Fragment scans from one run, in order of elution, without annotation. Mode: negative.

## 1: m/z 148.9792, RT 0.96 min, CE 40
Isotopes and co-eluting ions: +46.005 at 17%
#m/z,Relative intensity
108.0193,100.0
126.0303,3.6

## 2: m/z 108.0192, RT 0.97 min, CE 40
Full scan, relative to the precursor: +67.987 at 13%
#m/z,Relative intensity
65.8000,10.8
82.0283,38.7
108.0190,100.0

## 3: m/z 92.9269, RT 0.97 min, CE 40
#m/z,Relative intensity
80.1253,1.6
89.9932,1.1
92.9269,100.0

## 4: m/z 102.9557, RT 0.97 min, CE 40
#m/z,Relative intensity
57.0339,19.3
72.0079,55.7
74.0235,100.0

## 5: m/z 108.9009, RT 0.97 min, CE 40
#m/z,Relative intensity
81.0208,22.5
82.0288,100.0
91.9884,21.7
108.9011,81.7

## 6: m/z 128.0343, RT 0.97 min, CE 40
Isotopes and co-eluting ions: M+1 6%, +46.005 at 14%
#m/z,Relative intensity
80.0766,4.5
88.0393,86.5
128.0343,100.0

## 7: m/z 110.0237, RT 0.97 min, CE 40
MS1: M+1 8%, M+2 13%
#m/z,Relative intensity
66.0341,10.5
82.0282,40.1
96.7006,10.1
110.0234,100.0

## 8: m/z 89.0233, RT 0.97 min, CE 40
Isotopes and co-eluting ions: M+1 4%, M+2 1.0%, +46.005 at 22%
#m/z,Relative intensity
71.0128,2.1
87.0075,1.8
89.0233,100.0

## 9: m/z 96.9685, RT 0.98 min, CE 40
#m/z,Relative intensity
78.9579,100.0
96.9691,16.5

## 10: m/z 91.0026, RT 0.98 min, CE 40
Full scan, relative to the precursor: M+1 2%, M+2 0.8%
#m/z,Relative intensity
62.3057,92.0
66.5119,97.6
71.0234,88.0
71.7639,100.0
80.1503,99.0

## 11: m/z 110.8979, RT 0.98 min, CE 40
#m/z,Relative intensity
73.2790,39.5
110.8983,100.0

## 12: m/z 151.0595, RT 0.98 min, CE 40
#m/z,Relative intensity
92.9272,3.0
108.0193,100.0
109.0230,4.5
126.0303,3.7

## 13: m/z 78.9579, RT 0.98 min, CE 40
#m/z,Relative intensity
78.9178,0.6
78.9365,0.8
78.9580,100.0
78.9798,0.8

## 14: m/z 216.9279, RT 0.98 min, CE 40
#m/z,Relative intensity
78.9580,65.6
92.9269,5.5
96.9692,100.0
151.0247,7.3
168.0420,13.6
198.9174,18.6

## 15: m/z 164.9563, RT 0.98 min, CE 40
#m/z,Relative intensity
78.9580,43.0
89.0229,5.7
92.9272,5.7
96.9690,100.0
99.9267,3.3
136.9311,8.7

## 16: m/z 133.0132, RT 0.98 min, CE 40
#m/z,Relative intensity
65.0139,3.7
78.9579,3.6
92.0243,100.0
96.9686,13.5
115.0020,6.7
133.0139,6.8

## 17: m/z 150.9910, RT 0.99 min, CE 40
#m/z,Relative intensity
108.0193,100.0
109.0229,4.5
126.0300,3.9

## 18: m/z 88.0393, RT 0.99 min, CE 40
#m/z,Relative intensity
50.2774,9.6
61.4275,10.2
71.0127,100.0
74.5519,9.5
88.0391,92.3

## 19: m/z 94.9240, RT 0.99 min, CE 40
#m/z,Relative intensity
78.9580,100.0
94.9240,4.5

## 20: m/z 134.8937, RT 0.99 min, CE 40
#m/z,Relative intensity
65.0133,5.1
78.9583,6.9
92.0243,100.0
93.0274,4.2
99.9243,3.1
134.8936,51.3

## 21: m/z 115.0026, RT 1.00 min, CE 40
#m/z,Relative intensity
73.0284,100.0
99.0076,11.5
99.9247,16.9

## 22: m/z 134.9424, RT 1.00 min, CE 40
#m/z,Relative intensity
65.0133,5.0
78.9579,8.0
92.0243,100.0
93.0272,4.2
96.9684,4.7

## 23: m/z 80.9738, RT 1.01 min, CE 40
#m/z,Relative intensity
80.9154,68.4
80.9621,100.0
81.0199,16.8

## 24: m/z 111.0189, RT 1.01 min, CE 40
#m/z,Relative intensity
52.5860,5.7
52.6812,5.2
64.3770,5.0
106.1677,5.1
111.0189,100.0

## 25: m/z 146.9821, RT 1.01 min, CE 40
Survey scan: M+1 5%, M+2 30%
#m/z,Relative intensity
70.1401,9.7
89.0229,100.0
102.2178,7.0
102.7550,7.6
120.9532,10.0

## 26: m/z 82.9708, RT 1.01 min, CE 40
#m/z,Relative intensity
50.2705,82.6
52.9319,100.0
53.0990,81.2
53.1057,87.2
53.4031,82.1
58.6497,80.0
59.3573,80.5
64.1294,83.3
64.4676,82.9
65.8570,83.8
68.9920,90.0
70.6727,80.5
72.6457,84.5

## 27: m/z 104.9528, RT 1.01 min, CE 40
#m/z,Relative intensity
50.1008,100.0
54.9465,97.3
71.6719,89.8

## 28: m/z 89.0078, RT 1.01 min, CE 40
#m/z,Relative intensity
71.0128,100.0
87.0078,66.9

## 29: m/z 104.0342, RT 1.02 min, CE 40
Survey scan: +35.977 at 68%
#m/z,Relative intensity
72.0081,58.4
74.0234,100.0
80.1430,21.2
80.1596,22.8
104.0336,60.1

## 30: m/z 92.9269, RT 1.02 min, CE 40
#m/z,Relative intensity
60.4249,1.8
80.1078,1.6
92.9269,100.0

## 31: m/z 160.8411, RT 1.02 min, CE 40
#m/z,Relative intensity
74.0238,1.5
89.0232,3.2
92.9264,1.8
104.0343,3.5
160.8412,100.0

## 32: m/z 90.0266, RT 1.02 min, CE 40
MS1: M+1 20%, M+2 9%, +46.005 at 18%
#m/z,Relative intensity
65.3727,6.4
67.1287,6.0
90.0267,100.0

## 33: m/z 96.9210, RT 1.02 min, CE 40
#m/z,Relative intensity
78.9579,100.0

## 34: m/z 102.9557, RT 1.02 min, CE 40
#m/z,Relative intensity
55.4275,18.3
60.5928,17.1
62.3655,17.6
62.8948,15.1
70.8644,14.8
72.0082,45.8
74.0238,100.0

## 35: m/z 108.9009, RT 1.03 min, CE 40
#m/z,Relative intensity
50.9899,20.9
59.0065,18.7
66.0336,34.1
78.9573,26.9
82.0289,100.0
108.9010,49.9

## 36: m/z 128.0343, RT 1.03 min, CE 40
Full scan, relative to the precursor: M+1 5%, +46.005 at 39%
#m/z,Relative intensity
88.0394,100.0
128.0343,71.9

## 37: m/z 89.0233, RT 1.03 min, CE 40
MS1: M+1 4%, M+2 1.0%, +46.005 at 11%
#m/z,Relative intensity
71.0127,2.6
87.0080,2.0
89.0233,100.0

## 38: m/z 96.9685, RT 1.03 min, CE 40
#m/z,Relative intensity
78.9580,100.0
96.9691,16.9

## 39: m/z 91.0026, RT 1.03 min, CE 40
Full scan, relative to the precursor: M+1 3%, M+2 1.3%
#m/z,Relative intensity
91.0272,100.0

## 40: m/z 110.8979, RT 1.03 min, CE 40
#m/z,Relative intensity
78.9581,57.3
83.8953,49.6
110.8971,100.0

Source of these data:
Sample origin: Homo sapiens
Instrument: Thermo Q Exactive HF-X Orbitrap
Sample: method: negative ion mode; strain: SNU-668 Erastin-resistant; material: gastric cancer cells; genotype: non-targeting control shRNA; sample source: NC3; treatment: Control
Project: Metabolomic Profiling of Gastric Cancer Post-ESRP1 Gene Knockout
